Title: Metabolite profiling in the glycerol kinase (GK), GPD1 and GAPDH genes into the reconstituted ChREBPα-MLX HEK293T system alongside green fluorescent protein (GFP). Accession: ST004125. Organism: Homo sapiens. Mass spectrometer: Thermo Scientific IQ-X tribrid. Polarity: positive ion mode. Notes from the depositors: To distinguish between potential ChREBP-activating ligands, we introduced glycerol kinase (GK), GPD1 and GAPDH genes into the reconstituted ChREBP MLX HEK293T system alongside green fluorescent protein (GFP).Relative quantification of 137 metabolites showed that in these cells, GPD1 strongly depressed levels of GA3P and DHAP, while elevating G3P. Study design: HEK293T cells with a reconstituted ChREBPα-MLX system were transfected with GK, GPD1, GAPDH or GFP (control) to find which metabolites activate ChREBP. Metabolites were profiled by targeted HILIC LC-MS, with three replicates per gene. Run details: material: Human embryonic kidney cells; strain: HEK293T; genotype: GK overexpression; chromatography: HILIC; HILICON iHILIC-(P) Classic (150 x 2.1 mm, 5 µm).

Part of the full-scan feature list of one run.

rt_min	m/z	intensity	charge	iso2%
1.75	123.081	1.9e6	1	-
1.75	260.149	1.7e6	-	-
1.75	718.539	1.7e6	1	-
1.75	208.064	1.6e6	-	-
1.75	716.559	1.6e6	1	-
1.75	288.181	1.6e6	-	-
1.75	309.227	1.6e6	-	-
1.75	211.133	1.5e6	1	-
1.75	756.554	1.2e6	1	-
1.75	772.585	1.2e6	1	-
1.75	271.154	1.1e6	1	-
1.75	246.170	1.0e6	-	-
1.75	286.165	9.4e5	-	-
1.75	229.144	8.8e5	-	-
1.75	692.559	8.8e5	1	-
1.75	165.091	8.8e5	-	-
1.75	81.394	8.6e5	-	-
1.75	744.554	8.6e5	1	-
1.75	257.139	8.6e5	1	-
1.75	153.091	8.6e5	-	-
1.75	720.553	7.6e5	1	-
1.75	121.101	7.5e5	-	-
1.75	754.537	7.5e5	1	-
1.75	302.197	7.5e5	-	-
1.75	690.544	7.4e5	-	-
1.75	111.080	7.4e5	-	-
1.75	269.175	7.1e5	1	-
1.75	193.122	6.9e5	-	-
1.75	328.223	6.9e5	-	-
1.77	97.065	1.9e6	1	-
1.77	269.139	1.6e6	1	-
1.77	209.117	1.1e6	1	-
1.77	283.154	1.1e6	1	-
1.77	255.123	1.1e6	-	-
1.77	318.192	1.0e6	1	-
1.77	776.580	9.7e5	1	-
1.77	223.133	9.1e5	1	-
1.77	332.207	8.9e5	1	-
1.77	197.117	8.1e5	1	-
1.77	139.075	7.1e5	-	-
1.80	251.185	2.0e6	-	-
1.82	290.160	5.5e6	1	-
1.82	169.086	2.2e6	1	-
1.82	227.128	1.2e6	1	-
1.84	183.102	2.7e6	1	-
1.84	304.176	2.0e6	1	-
1.84	241.144	1.9e6	1	31
1.84	355.064	1.3e6	1	-
1.84	155.107	1.2e6	1	-
1.84	276.181	9.3e5	-	-
1.87	193.144	2.5e6	-	-
1.87	703.575	2.5e6	1	9
1.87	115.075	2.1e6	1	-
1.87	701.560	1.8e6	1	-
1.87	260.167	1.7e6	-	-
1.87	209.139	1.3e6	-	-
1.87	185.081	1.3e6	-	-
1.87	482.325	1.0e6	1	-
1.87	267.134	9.3e5	1	-
1.87	675.544	7.3e5	1	-
1.89	480.309	2.2e6	1	-
1.89	438.299	1.6e6	1	-
1.89	152.071	1.4e6	-	-
1.92	432.281	8.0e5	-	-
1.94	388.255	1.6e6	1	-
1.94	454.294	1.2e6	1	-
1.94	219.113	8.3e5	-	-
1.97	344.229	4.1e6	1	-
1.97	292.176	7.9e5	1	-
1.97	327.202	7.5e5	-	-
1.99	300.202	9.3e6	1	-
1.99	283.176	6.0e6	1	-
2.02	196.097	2.3e6	-	-
2.02	434.340	6.9e5	1	-
2.04	239.149	2.8e7	1	1
2.04	522.356	1.5e7	1	-
2.04	256.176	7.6e6	1	-
2.04	524.371	4.2e6	1	6
2.04	480.346	1.8e6	1	-
2.04	283.123	1.4e6	-	-
2.04	510.392	1.3e6	1	-
2.04	544.339	1.2e6	1	-
2.07	314.181	2.9e6	1	-
2.07	508.377	1.2e6	1	-
2.07	297.155	1.1e6	-	-
2.07	191.092	8.7e5	-	-
2.07	520.340	7.6e5	1	-
2.09	496.340	1.6e7	1	5
2.09	300.290	1.2e6	1	-
2.09	534.296	8.7e5	1	-
2.12	195.123	1.2e8	1	1
2.12	212.150	7.5e6	1	-
2.12	482.361	5.7e6	1	4
2.12	133.086	5.5e6	1	-
2.12	494.325	4.6e6	1	-
2.12	148.043	3.1e6	1	3
2.12	177.112	2.9e6	-	-
2.12	176.038	1.6e6	1	-
2.12	217.105	1.2e6	-	-
2.12	233.079	1.1e6	-	-
2.12	107.070	7.8e5	-	-
2.14	138.092	4.2e6	1	-
2.14	144.066	3.4e6	1	-
2.17	468.309	3.9e6	1	-
2.17	229.155	3.0e6	1	-
2.19	168.123	1.1e7	1	5
2.19	89.060	6.6e6	1	-
2.19	253.129	5.2e6	1	-
2.19	270.155	3.1e6	-	-
2.19	326.208	1.3e6	1	3
2.19	173.079	8.5e5	-	-
2.19	189.053	7.0e5	-	-
2.22	151.097	4.4e7	1	1
2.22	271.075	1.3e7	1	4
2.22	146.027	4.2e6	1	-
2.22	130.086	1.5e6	-	-
2.22	267.145	8.0e5	-	-
2.22	226.129	6.9e5	-	-
2.24	124.087	7.9e5	1	-
2.27	104.071	1.0e6	-	-
2.35	118.086	9.5e5	-	-
2.43	298.097	1.2e7	1	4
2.43	171.149	1.0e6	-	-
2.51	146.027	3.3e6	1	4
2.53	123.055	2.8e7	1	-
2.53	271.075	5.5e6	1	4
2.64	168.066	5.7e6	1	-
2.64	150.055	1.9e6	1	-
2.74	209.102	2.4e6	1	-
2.74	167.093	1.9e6	1	-
2.79	215.139	1.4e6	1	-
2.82	170.081	1.3e8	1	1
2.82	260.186	1.5e6	-	-
2.84	152.071	9.8e6	1	-
2.84	397.178	2.5e6	1	3
2.84	347.141	1.7e6	1	-
3.22	252.109	1.2e6	1	2
3.32	114.067	1.3e6	-	-
3.34	118.123	1.2e6	1	-
3.37	246.170	2.6e7	1	1
3.52	220.123	8.9e5	1	-
3.59	220.118	5.8e7	1	1
3.59	202.108	1.1e6	1	3
3.61	242.100	3.3e6	1	1
3.61	240.102	1.9e6	1	2
3.61	258.074	6.9e5	1	7
3.69	134.118	1.2e7	1	-
3.69	244.155	1.5e6	1	-
3.69	135.121	8.0e5	1	-
3.73	114.066	1.8e6	-	-
3.73	104.071	1.3e6	1	-
3.76	171.077	7.0e6	1	-
3.83	112.051	1.7e6	1	-
3.83	268.104	1.6e6	1	2
3.83	258.109	1.3e6	1	-
3.86	232.155	9.5e7	1	1
3.86	165.076	9.1e5	1	-
3.86	182.103	7.2e5	1	-
3.88	198.088	2.8e7	1	-
3.88	146.081	1.4e6	1	-
3.88	305.125	1.1e6	1	-
3.88	86.060	1.1e6	1	-
3.88	156.066	9.8e5	1	-
3.88	289.122	7.2e5	1	-
3.90	141.066	5.5e7	1	-
3.90	114.055	1.2e6	-	-
3.90	160.043	8.4e5	-	-
3.93	136.062	5.9e6	1	3
3.95	180.102	1.5e6	1	-
3.98	114.066	4.8e7	1	-
3.98	215.139	5.1e6	1	-
3.98	115.070	2.2e6	1	-
3.98	328.140	1.8e6	1	2
4.00	227.125	6.5e6	1	-
4.05	162.022	6.9e5	1	5
4.11	352.166	2.2e6	1	-
4.11	203.103	9.5e5	1	-
4.18	477.206	7.7e6	1	8
4.18	515.161	1.1e6	1	15
4.18	137.046	7.3e5	1	-
4.21	277.062	6.5e6	1	9
4.21	261.088	2.8e6	1	4
4.23	166.073	3.1e6	1	-
4.23	171.113	2.7e6	1	-
4.23	104.071	2.1e6	1	-
4.23	217.119	1.3e6	-	-
4.23	197.129	8.9e5	1	-
4.25	228.099	1.4e7	1	1
4.25	276.145	7.7e5	1	-
4.28	294.155	3.1e6	1	2
4.30	207.113	1.7e6	1	-
4.35	158.118	2.8e7	1	-
4.38	219.098	1.6e7	1	1
4.38	257.054	3.6e6	1	7
4.38	198.088	3.1e6	1	-
4.38	241.080	2.6e6	1	-
4.38	130.050	1.8e6	1	-
4.38	202.071	1.1e6	1	-
4.43	173.129	2.4e6	1	-
4.45	239.106	5.2e7	1	5
4.48	218.139	1.3e8	1	1
4.48	404.186	3.8e6	1	3
4.50	166.086	2.6e8	1	-
4.50	120.081	8.1e7	1	-
4.50	121.084	7.0e6	1	-
4.50	149.060	3.7e6	1	-
4.50	131.049	2.1e6	1	-
4.53	103.054	2.0e6	1	-
4.53	167.084	1.1e6	-	-
4.55	141.066	4.6e6	1	-
4.55	189.087	2.5e6	1	-
4.60	229.155	1.3e6	1	-
4.60	241.155	6.8e5	-	-
4.72	144.102	7.8e6	1	-
4.72	178.087	6.7e6	1	-
4.72	466.198	7.2e5	1	4
4.75	112.051	1.2e7	1	-
4.75	455.189	2.4e6	1	4
4.75	157.061	1.2e6	1	-
4.75	200.128	7.8e5	1	7
4.78	76.076	1.6e6	1	-
4.83	104.071	1.5e6	1	-
4.85	148.097	1.1e6	1	-
4.85	191.085	7.5e5	1	4
4.88	106.086	4.1e6	1	-
4.88	194.048	1.1e6	1	5
4.88	276.181	9.0e5	1	-
4.90	212.095	3.3e6	1	-
4.90	130.086	2.3e6	1	-
4.93	86.096	1.4e7	-	-
4.95	87.100	2.6e6	1	-
4.95	159.113	1.3e6	1	-
4.98	257.054	1.4e6	1	8
4.98	370.201	1.4e6	1	-
5.00	132.102	1.8e8	1	-
5.00	86.097	5.1e7	1	-
5.00	162.076	2.1e7	1	1
5.00	133.105	1.3e7	1	1
5.00	87.100	3.0e6	1	-
5.00	339.337	2.8e6	1	-
5.00	400.175	8.5e5	1	-
5.05	118.083	8.9e5	-	-
5.08	262.165	2.5e6	1	-
5.10	118.086	1.7e8	1	-
5.10	235.165	2.9e7	1	1
5.10	119.090	1.1e7	1	-
5.16	321.202	4.9e6	1	-
5.18	204.123	3.3e8	1	1
5.18	145.050	1.8e6	1	-
5.18	205.121	1.3e6	-	-
5.18	85.029	1.2e6	-	-
5.18	407.239	7.0e5	-	-
5.21	204.132	2.0e6	-	-
5.21	186.113	1.1e6	-	-
5.23	132.095	7.6e5	-	-
5.28	132.102	1.9e8	1	-
5.28	86.097	6.8e7	1	-
5.28	133.105	1.4e7	1	-
5.28	87.100	4.3e6	1	-
5.38	204.087	8.8e5	-	-
5.41	212.095	1.4e7	1	4
5.41	150.062	1.5e6	-	-
5.41	104.071	1.2e6	-	-
5.43	150.059	7.9e7	1	5
5.43	228.100	2.2e7	1	1
5.43	133.032	1.7e7	1	5
5.43	104.053	9.2e6	1	4
5.43	148.043	1.5e6	1	4
5.43	102.055	1.2e6	1	-
5.46	171.113	1.5e6	1	-
5.46	217.119	1.5e6	1	-
5.46	306.077	7.9e5	1	-
5.48	189.087	1.0e7	1	1
5.48	172.061	2.2e6	1	-
5.48	177.070	1.8e6	1	5
5.51	248.150	9.6e6	1	1
5.51	187.108	1.7e6	1	-
5.51	213.124	1.7e6	1	-
5.51	227.043	7.1e5	-	-
5.53	186.113	2.3e6	1	5
5.56	244.093	2.3e6	1	-
5.58	112.051	3.4e6	1	-
5.58	138.055	1.4e6	1	-
5.61	205.097	2.8e7	1	1
5.61	188.071	1.7e7	1	-
5.61	159.092	2.3e6	1	-
5.63	130.050	4.1e6	1	-
5.63	243.054	2.0e6	1	7
5.66	205.083	2.9e6	1	1
5.66	160.108	2.1e6	1	2
5.68	104.071	6.0e6	1	-
5.68	223.108	9.3e5	1	-
5.71	170.118	9.3e5	1	-
5.74	178.087	4.2e6	1	-
5.74	232.118	1.4e6	1	-
5.76	262.129	9.3e5	1	-
5.79	280.140	2.4e6	1	1
5.79	188.056	8.5e5	1	-
5.81	157.061	7.7e6	1	1
5.81	713.068	1.9e6	1	82
5.81	711.071	1.7e6	-	-
5.84	192.033	1.5e6	1	11
5.84	258.109	1.4e6	1	-
5.86	148.097	2.7e6	1	-
5.86	176.038	1.5e6	-	-
5.86	135.065	1.3e6	1	-
5.86	99.044	1.1e6	1	-
5.86	204.135	1.0e6	1	-
5.86	158.027	8.8e5	1	-
5.86	709.074	8.7e5	1	-
5.86	717.062	8.3e5	1	48
5.89	194.048	2.0e7	1	4
5.89	72.081	6.7e6	-	-
5.89	166.073	5.4e6	1	1
5.89	146.027	1.4e6	1	3
5.89	153.076	1.3e6	-	-
5.89	175.058	9.3e5	-	-
5.97	130.086	2.7e6	1	-
5.99	118.086	9.1e7	1	1
5.99	72.081	2.5e7	1	-
5.99	119.090	5.9e6	1	-
5.99	218.114	7.4e5	-	-
6.02	240.109	1.5e6	-	-
6.07	327.159	9.0e5	-	-
6.07	160.097	8.8e5	-	-
6.07	203.139	8.4e5	-	-
6.09	278.065	9.4e5	-	-
6.12	194.048	2.8e6	-	-
6.12	115.742	8.3e5	-	-
6.12	127.050	8.0e5	-	-
6.14	116.071	1.2e9	1	-
6.14	117.074	8.0e7	1	1
6.14	70.065	7.3e7	1	-
6.14	131.082	1.7e6	-	-
6.14	231.134	1.4e6	-	-
6.14	144.982	1.3e6	-	-
6.14	368.167	9.4e5	-	-
6.14	322.055	7.6e5	-	-
6.21	116.071	3.7e8	-	-
6.21	70.065	3.1e7	-	-
6.21	157.097	7.6e6	1	-
6.23	212.095	5.8e6	-	-
6.26	170.093	1.2e7	1	-
6.26	156.102	2.0e6	1	28
6.26	219.027	8.9e5	-	-
6.26	124.087	8.2e5	-	-
6.28	180.087	3.5e6	1	-
6.28	85.028	1.9e6	1	-
6.28	127.039	1.5e6	1	-
6.28	145.050	1.4e6	1	-
6.28	198.098	1.0e6	-	-
6.31	277.086	2.1e6	1	-
6.31	234.080	1.6e6	1	4
6.33	173.092	9.5e5	1	-
6.36	224.059	1.3e6	1	4
6.41	148.097	9.5e5	-	-
6.41	218.103	7.5e5	-	-
6.41	278.124	6.8e5	1	-
6.51	713.068	2.7e6	1	80
6.51	711.071	2.3e6	1	-
6.51	279.047	1.8e6	1	-
6.51	717.062	1.4e6	-	-
6.51	709.074	1.1e6	1	-
6.51	344.135	1.1e6	1	-
6.51	159.077	9.8e5	-	-
6.51	177.044	8.5e5	-	-
6.51	350.102	8.1e5	-	-
6.51	130.050	7.6e5	-	-
6.51	179.041	7.3e5	-	-
6.54	362.102	2.2e6	1	-
6.54	129.055	1.7e6	-	-
6.54	147.065	1.4e6	-	-
6.54	289.049	1.1e6	-	-
6.54	103.039	1.1e6	1	-
6.54	298.096	9.8e5	-	-
6.54	192.087	9.7e5	-	-
6.54	102.091	6.8e5	-	-
6.56	162.113	3.0e8	1	1
6.56	182.081	1.4e8	1	-
6.56	165.055	1.9e7	1	7
6.56	170.093	1.3e7	1	-
6.56	136.076	1.2e7	1	-
6.56	247.058	9.7e6	1	-
6.56	189.124	5.0e6	1	-
6.56	132.066	4.6e6	-	-
6.56	380.113	1.8e6	-	-
6.56	114.055	1.8e6	-	-
6.56	123.044	1.7e6	-	-
6.56	285.014	1.7e6	-	-
6.56	198.089	1.6e6	-	-
6.56	174.033	1.5e6	-	-
6.56	146.081	1.2e6	1	-
6.56	147.044	1.2e6	-	-
6.56	163.110	1.0e6	-	-
6.56	119.049	9.7e5	-	-
6.56	344.092	9.5e5	-	-
6.56	220.064	7.8e5	-	-
6.56	233.059	7.1e5	-	-
6.56	275.135	6.9e5	-	-
6.59	148.097	8.1e5	-	-
